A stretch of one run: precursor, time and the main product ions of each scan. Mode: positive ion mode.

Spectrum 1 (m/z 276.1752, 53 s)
81.0342, 71%; 90.0553, 98%; 90.9445, 45%; 93.0705, 67%; 95.0493, 52%; 99.0443, 55%; 107.0861, 51%; 241.1070, 100%

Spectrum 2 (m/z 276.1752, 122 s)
90.0555, 100%; 97.0652, 5%; 99.0446, 10%; 123.0803, 9%; 134.0502, 6%; 213.1138, 5%; 220.0906, 5%; 223.1320, 5%; 241.1074, 11%; 259.1185, 6%

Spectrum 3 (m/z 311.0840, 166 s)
69.0342, 90%; 81.0704, 86%; 95.0496, 74%; 95.0859, 85%; 99.0445, 93%; 105.0702, 70%; 107.0859, 100%; 125.0598, 74%; 125.0962, 96%; 137.0597, 100%

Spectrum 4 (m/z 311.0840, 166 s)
69.0342, 64%; 93.0703, 64%; 95.0497, 61%; 116.0624, 75%; 117.0703, 100%; 123.0444, 82%; 125.0963, 72%; 137.0599, 93%; 151.0396, 64%; 293.1145, 76%

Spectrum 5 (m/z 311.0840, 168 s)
95.0496, 68%; 99.0445, 65%; 107.0858, 62%; 116.0623, 71%; 117.0702, 100%; 123.0443, 85%; 125.0963, 72%; 151.0390, 67%; 241.0856, 64%; 293.1132, 65%

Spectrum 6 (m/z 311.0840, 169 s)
69.0341, 65%; 81.0705, 80%; 93.0704, 71%; 95.0861, 70%; 99.0445, 97%; 107.0860, 68%; 123.0808, 100%; 125.0964, 87%; 149.0961, 64%; 275.2007, 79%

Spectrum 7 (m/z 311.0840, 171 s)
81.0704, 78%; 93.0703, 81%; 95.0860, 84%; 99.0445, 97%; 107.0859, 79%; 109.0652, 68%; 123.0806, 100%; 125.0963, 83%; 275.2011, 65%; 293.1376, 86%

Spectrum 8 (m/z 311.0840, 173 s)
69.0341, 72%; 81.0705, 71%; 93.0704, 87%; 95.0495, 72%; 95.0860, 69%; 99.0444, 89%; 107.0861, 91%; 109.0652, 72%; 125.0963, 98%; 293.1380, 100%

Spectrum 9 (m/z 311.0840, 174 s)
69.0342, 62%; 93.0704, 75%; 99.0445, 93%; 107.0860, 62%; 109.0652, 71%; 121.0650, 59%; 123.0807, 68%; 125.0963, 100%; 275.1655, 59%; 293.1381, 88%

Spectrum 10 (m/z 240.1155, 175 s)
56.9656, 26%; 70.0658, 42%; 95.0496, 6%; 111.0806, 6%; 112.0842, 6%; 164.0790, 7%; 199.0643, 46%; 217.0748, 100%; 222.1613, 39%; 235.0850, 28%

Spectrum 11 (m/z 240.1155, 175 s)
56.9656, 24%; 70.0658, 23%; 95.0496, 6%; 106.0374, 5%; 164.0790, 6%; 199.0644, 44%; 217.0748, 100%; 222.1186, 5%; 222.1618, 22%; 235.0853, 31%

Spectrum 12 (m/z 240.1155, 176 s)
56.9655, 27%; 70.0658, 17%; 95.0496, 5%; 106.0374, 5%; 164.0788, 6%; 199.0643, 47%; 217.0746, 100%; 222.1173, 5%; 222.1616, 13%; 235.0853, 29%

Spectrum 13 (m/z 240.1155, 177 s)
56.9656, 25%; 70.0658, 13%; 95.0497, 6%; 105.0339, 7%; 127.0128, 6%; 199.0641, 50%; 217.0748, 100%; 222.1192, 7%; 222.1632, 12%; 235.0854, 35%

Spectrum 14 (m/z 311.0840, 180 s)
69.0341, 57%; 93.0704, 57%; 98.9758, 89%; 99.0445, 83%; 107.0859, 62%; 123.0806, 91%; 125.0963, 100%; 151.0392, 80%; 181.0495, 57%; 275.2001, 67%

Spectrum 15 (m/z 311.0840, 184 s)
93.0703, 75%; 95.0860, 75%; 99.0445, 92%; 109.0652, 98%; 123.0806, 86%; 125.0962, 100%; 166.1228, 88%; 181.0495, 93%; 208.1696, 73%; 275.1641, 94%

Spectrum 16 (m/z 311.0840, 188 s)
81.0704, 59%; 93.0703, 69%; 95.0859, 59%; 99.0445, 80%; 107.0859, 76%; 109.0651, 69%; 123.0806, 73%; 125.0963, 100%; 181.0497, 72%; 237.0907, 83%

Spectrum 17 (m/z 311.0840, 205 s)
93.0703, 74%; 99.0445, 87%; 107.0859, 75%; 109.0651, 77%; 121.0286, 100%; 125.0961, 86%; 166.1227, 73%; 208.1695, 74%; 237.0909, 88%; 279.1008, 96%

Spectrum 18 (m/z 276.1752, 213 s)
107.0495, 100%; 108.0528, 92%; 169.0498, 10%; 170.0531, 10%

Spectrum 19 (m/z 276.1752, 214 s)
107.0495, 100%; 108.0528, 83%; 169.0496, 10%; 170.0530, 12%

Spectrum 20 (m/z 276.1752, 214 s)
107.0495, 100%; 108.0528, 88%; 169.0495, 10%; 170.0529, 12%

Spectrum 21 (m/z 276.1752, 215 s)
107.0495, 100%; 108.0528, 92%; 169.0495, 10%; 170.0527, 11%

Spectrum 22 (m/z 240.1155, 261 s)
59.0499, 5%; 86.0605, 16%; 95.0494, 6%; 95.0861, 5%; 96.0529, 5%; 105.0339, 86%; 106.0372, 100%; 163.0754, 34%; 164.0788, 95%; 222.1477, 7%

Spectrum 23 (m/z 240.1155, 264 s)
59.0498, 10%; 95.0496, 7%; 96.0531, 7%; 105.0339, 95%; 106.0372, 100%; 163.0753, 27%; 164.0789, 88%; 197.0595, 5%; 222.1184, 6%; 222.1474, 8%

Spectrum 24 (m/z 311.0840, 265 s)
55.0550, 50%; 81.0704, 74%; 93.0703, 68%; 95.0859, 58%; 105.0703, 54%; 107.0858, 99%; 123.0806, 53%; 125.0962, 100%; 275.2003, 70%; 293.2106, 81%

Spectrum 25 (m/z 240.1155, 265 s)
59.0499, 13%; 60.0532, 4%; 95.0496, 6%; 105.0339, 91%; 106.0372, 100%; 163.0753, 27%; 164.0788, 91%

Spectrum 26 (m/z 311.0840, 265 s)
81.0704, 68%; 93.0703, 77%; 95.0859, 62%; 105.0702, 51%; 107.0859, 97%; 119.0858, 49%; 125.0962, 100%; 167.0703, 48%; 275.2004, 80%; 293.2108, 93%

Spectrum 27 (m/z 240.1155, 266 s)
59.0499, 11%; 95.0495, 4%; 105.0339, 90%; 106.0372, 100%; 163.0754, 28%; 164.0788, 91%

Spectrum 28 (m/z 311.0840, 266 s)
81.0704, 77%; 93.0703, 70%; 95.0860, 63%; 105.0702, 55%; 107.0859, 94%; 123.0807, 54%; 125.0963, 100%; 275.2001, 85%; 293.2104, 95%; 311.0861, 49%

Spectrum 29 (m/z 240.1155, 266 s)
59.0499, 11%; 105.0339, 90%; 106.0372, 100%; 163.0754, 28%; 164.0788, 89%

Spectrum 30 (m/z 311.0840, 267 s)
79.0548, 56%; 81.0704, 78%; 93.0703, 74%; 95.0859, 80%; 105.0702, 65%; 107.0858, 100%; 123.0807, 61%; 125.0963, 89%; 275.2000, 76%; 293.2104, 85%

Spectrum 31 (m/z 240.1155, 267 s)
59.0499, 11%; 95.0495, 5%; 105.0338, 89%; 106.0371, 100%; 163.0753, 26%; 164.0788, 88%

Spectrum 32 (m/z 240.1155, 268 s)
59.0499, 12%; 95.0495, 5%; 105.0339, 88%; 106.0372, 100%; 163.0753, 28%; 164.0788, 94%

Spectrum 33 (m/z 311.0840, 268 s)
81.0704, 90%; 93.0703, 76%; 95.0859, 79%; 105.0702, 64%; 107.0858, 100%; 123.0806, 63%; 125.0962, 96%; 275.2000, 74%; 293.2099, 76%; 311.0864, 60%

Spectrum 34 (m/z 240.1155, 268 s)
59.0499, 13%; 95.0496, 5%; 105.0339, 86%; 106.0372, 100%; 163.0754, 29%; 164.0788, 96%

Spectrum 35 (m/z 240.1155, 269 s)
59.0499, 18%; 60.0532, 7%; 95.0495, 5%; 105.0338, 87%; 106.0372, 98%; 163.0754, 30%; 164.0788, 100%

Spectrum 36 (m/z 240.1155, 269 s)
59.0499, 38%; 60.0533, 12%; 105.0339, 89%; 106.0372, 99%; 163.0754, 30%; 164.0788, 100%

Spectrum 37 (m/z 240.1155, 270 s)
59.0499, 60%; 60.0532, 18%; 95.0495, 4%; 105.0339, 86%; 106.0372, 98%; 163.0754, 32%; 164.0788, 100%

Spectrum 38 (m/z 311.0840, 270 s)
79.0548, 60%; 81.0704, 81%; 93.0703, 78%; 95.0860, 66%; 105.0703, 61%; 107.0858, 96%; 123.0806, 57%; 125.0963, 100%; 275.2000, 70%; 293.2102, 87%

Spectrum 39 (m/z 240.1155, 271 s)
59.0499, 80%; 60.0533, 23%; 95.0496, 4%; 105.0339, 88%; 106.0372, 99%; 163.0754, 31%; 164.0788, 100%

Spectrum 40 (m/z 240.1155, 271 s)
59.0499, 94%; 60.0532, 29%; 105.0339, 87%; 106.0372, 93%; 163.0754, 32%; 164.0788, 100%

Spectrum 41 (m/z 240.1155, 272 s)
57.0343, 4%; 59.0499, 100%; 60.0532, 31%; 105.0339, 81%; 106.0372, 90%; 117.0912, 4%; 163.0754, 30%; 164.0788, 95%

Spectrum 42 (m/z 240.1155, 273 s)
57.0343, 4%; 59.0499, 100%; 60.0533, 30%; 95.0496, 4%; 105.0339, 82%; 106.0372, 94%; 163.0754, 28%; 164.0788, 93%

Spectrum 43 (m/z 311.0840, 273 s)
55.0550, 54%; 67.0549, 61%; 79.0548, 57%; 81.0704, 82%; 93.0703, 68%; 95.0860, 63%; 107.0859, 85%; 125.0963, 97%; 275.2006, 76%; 293.2109, 100%

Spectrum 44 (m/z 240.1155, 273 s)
59.0499, 100%; 60.0532, 30%; 105.0339, 81%; 106.0372, 89%; 118.0947, 4%; 163.0754, 33%; 164.0788, 100%

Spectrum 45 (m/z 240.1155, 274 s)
59.0499, 90%; 60.0533, 28%; 95.0496, 4%; 105.0339, 79%; 106.0372, 90%; 163.0754, 30%; 164.0788, 100%

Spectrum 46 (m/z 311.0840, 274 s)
81.0704, 80%; 93.0704, 72%; 95.0860, 74%; 105.0703, 60%; 107.0859, 100%; 123.0806, 63%; 125.0962, 92%; 137.0598, 54%; 275.2006, 87%; 293.2106, 95%

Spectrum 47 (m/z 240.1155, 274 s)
59.0499, 90%; 60.0532, 26%; 95.0496, 4%; 105.0339, 88%; 106.0372, 99%; 163.0754, 32%; 164.0788, 100%

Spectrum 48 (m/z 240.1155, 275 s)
59.0499, 87%; 60.0532, 27%; 95.0498, 4%; 105.0339, 86%; 106.0372, 97%; 163.0753, 30%; 164.0788, 100%

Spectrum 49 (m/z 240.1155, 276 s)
59.0499, 83%; 60.0532, 25%; 95.0496, 4%; 105.0339, 86%; 106.0372, 93%; 163.0754, 30%; 164.0788, 100%

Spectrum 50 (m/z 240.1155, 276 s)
59.0499, 84%; 60.0533, 26%; 95.0496, 5%; 105.0339, 88%; 106.0372, 100%; 163.0754, 34%; 164.0788, 100%; 222.1483, 5%

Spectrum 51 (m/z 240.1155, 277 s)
59.0499, 83%; 60.0532, 25%; 95.0497, 5%; 96.0531, 4%; 105.0339, 87%; 106.0372, 90%; 163.0753, 31%; 164.0788, 100%; 222.1481, 11%

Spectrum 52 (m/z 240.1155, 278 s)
59.0499, 75%; 60.0532, 23%; 95.0496, 4%; 96.0528, 4%; 105.0339, 90%; 106.0372, 97%; 163.0753, 33%; 164.0788, 100%; 222.1486, 9%

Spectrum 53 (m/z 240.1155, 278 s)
59.0499, 85%; 60.0532, 25%; 95.0496, 6%; 105.0338, 88%; 106.0372, 96%; 163.0753, 34%; 164.0788, 100%; 222.1476, 5%

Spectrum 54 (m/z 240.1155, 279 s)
59.0499, 70%; 60.0533, 21%; 95.0496, 5%; 96.0530, 4%; 105.0339, 86%; 106.0372, 97%; 163.0754, 29%; 164.0788, 100%; 222.1478, 5%

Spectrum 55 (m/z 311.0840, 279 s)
81.0704, 75%; 93.0703, 63%; 95.0859, 73%; 105.0702, 50%; 107.0859, 82%; 119.0858, 49%; 123.0807, 58%; 125.0963, 86%; 275.2004, 88%; 293.2108, 100%

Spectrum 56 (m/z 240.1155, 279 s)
59.0499, 73%; 60.0533, 22%; 95.0495, 4%; 105.0339, 86%; 106.0372, 90%; 163.0754, 32%; 164.0788, 100%; 222.1195, 4%; 222.1509, 5%

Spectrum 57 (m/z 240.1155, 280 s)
57.0342, 4%; 59.0499, 73%; 60.0532, 22%; 95.0497, 4%; 105.0339, 86%; 106.0372, 89%; 163.0753, 32%; 164.0788, 100%; 222.1218, 6%; 222.1474, 7%

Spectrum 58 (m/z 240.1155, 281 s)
59.0499, 67%; 60.0533, 21%; 95.0493, 6%; 105.0339, 90%; 106.0372, 100%; 154.1227, 9%; 163.0754, 30%; 164.0788, 95%; 194.1535, 7%; 222.1483, 20%

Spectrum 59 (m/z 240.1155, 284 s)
57.0342, 5%; 59.0499, 71%; 60.0532, 19%; 81.0704, 4%; 95.0495, 6%; 105.0339, 93%; 106.0372, 100%; 163.0753, 29%; 164.0789, 99%; 222.1479, 7%

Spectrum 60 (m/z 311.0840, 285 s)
67.0549, 60%; 81.0704, 95%; 93.0703, 77%; 95.0859, 87%; 107.0859, 74%; 123.0806, 100%; 125.0962, 76%; 137.0599, 72%; 275.2003, 70%; 293.2106, 78%

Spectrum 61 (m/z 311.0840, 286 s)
67.0549, 71%; 81.0704, 95%; 93.0703, 79%; 95.0860, 100%; 107.0858, 88%; 123.0807, 99%; 125.0963, 89%; 137.0597, 77%; 275.2002, 78%; 293.2108, 88%

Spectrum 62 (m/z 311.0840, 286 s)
81.0704, 91%; 93.0702, 81%; 95.0859, 96%; 107.0858, 97%; 123.0806, 83%; 125.0962, 100%; 137.0598, 73%; 275.2001, 85%; 293.1743, 74%; 293.2104, 84%

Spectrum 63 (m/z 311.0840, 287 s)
81.0704, 80%; 93.0704, 83%; 95.0859, 91%; 105.0702, 67%; 107.0859, 100%; 123.0805, 87%; 125.0963, 85%; 275.2000, 97%; 293.1745, 68%; 293.2105, 96%

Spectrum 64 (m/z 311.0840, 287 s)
67.0549, 73%; 81.0704, 82%; 93.0703, 83%; 95.0860, 100%; 105.0703, 66%; 107.0858, 85%; 123.0806, 76%; 125.0963, 89%; 275.2003, 93%; 293.2106, 85%

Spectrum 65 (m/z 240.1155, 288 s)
55.0550, 4%; 59.0499, 61%; 60.0532, 19%; 95.0495, 6%; 96.0529, 5%; 105.0339, 80%; 106.0372, 100%; 154.0949, 4%; 163.0752, 30%; 164.0788, 88%

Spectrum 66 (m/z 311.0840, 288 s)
67.0549, 70%; 81.0705, 92%; 93.0703, 86%; 95.0859, 96%; 105.0703, 66%; 107.0859, 100%; 123.0807, 89%; 125.0963, 86%; 275.2004, 93%; 293.2109, 98%

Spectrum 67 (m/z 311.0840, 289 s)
67.0549, 62%; 81.0704, 93%; 93.0704, 86%; 95.0860, 97%; 99.0445, 61%; 107.0859, 89%; 123.0806, 94%; 125.0963, 95%; 275.2003, 100%; 293.2107, 98%

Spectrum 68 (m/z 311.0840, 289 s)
67.0549, 60%; 81.0704, 74%; 93.0704, 76%; 95.0860, 76%; 105.0703, 61%; 107.0859, 86%; 123.0807, 74%; 125.0963, 90%; 275.2007, 92%; 293.2112, 100%

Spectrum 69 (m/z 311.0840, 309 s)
67.0549, 77%; 79.0548, 63%; 81.0704, 95%; 93.0704, 81%; 95.0860, 84%; 107.0859, 78%; 123.0807, 66%; 125.0963, 86%; 275.2003, 92%; 293.2104, 100%

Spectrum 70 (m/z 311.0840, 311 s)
67.0550, 65%; 81.0705, 96%; 93.0704, 81%; 95.0860, 82%; 107.0859, 85%; 109.1016, 58%; 123.0807, 69%; 125.0963, 78%; 275.2008, 81%; 293.2111, 100%

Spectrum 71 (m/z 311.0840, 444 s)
57.0706, 5%; 81.0704, 5%; 95.0859, 4%; 106.9895, 8%; 134.9841, 12%; 152.9947, 99%; 162.9790, 26%; 180.9896, 100%; 222.0160, 7%; 237.0520, 8%

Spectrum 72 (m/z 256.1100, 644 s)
70.0992, 100%; 70.1027, 29%; 149.0814, 25%; 173.0824, 41%; 214.1081, 52%; 215.1038, 49%; 216.1116, 43%; 219.1248, 26%

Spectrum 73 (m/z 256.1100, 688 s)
70.0993, 100%; 110.0714, 74%; 122.0712, 58%; 135.0666, 47%; 149.0824, 72%; 188.0932, 41%; 214.1092, 54%; 215.1053, 64%; 216.1117, 31%; 229.1199, 52%

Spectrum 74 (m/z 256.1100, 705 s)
70.0984, 49%; 70.1022, 47%; 110.0718, 70%; 111.0794, 31%; 120.0553, 30%; 149.0824, 50%; 173.0826, 64%; 176.0944, 29%; 214.1090, 71%; 215.1030, 100%

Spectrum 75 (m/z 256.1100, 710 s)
70.0993, 61%; 95.0608, 23%; 110.0713, 100%; 135.0669, 37%; 149.0824, 69%; 172.0863, 22%; 173.0825, 30%; 176.0928, 24%; 214.1087, 61%; 215.1025, 29%

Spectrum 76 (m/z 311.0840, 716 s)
110.0715, 100%; 134.0713, 34%; 149.0822, 51%; 187.0979, 46%; 191.1166, 45%; 202.1088, 58%; 229.1198, 40%; 268.1296, 66%; 269.1521, 34%; 270.1463, 39%

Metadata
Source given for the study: chemicals
Instrument: Q Exactive Plus
Preparation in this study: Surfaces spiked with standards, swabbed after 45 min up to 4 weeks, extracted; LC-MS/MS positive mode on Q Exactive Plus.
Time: 10080 min
Material: phenylacetyl L-glutamine
Setting: Floor surface
Dose: 0.1 uM
Dataset: Swabbing Project Massive Documents data
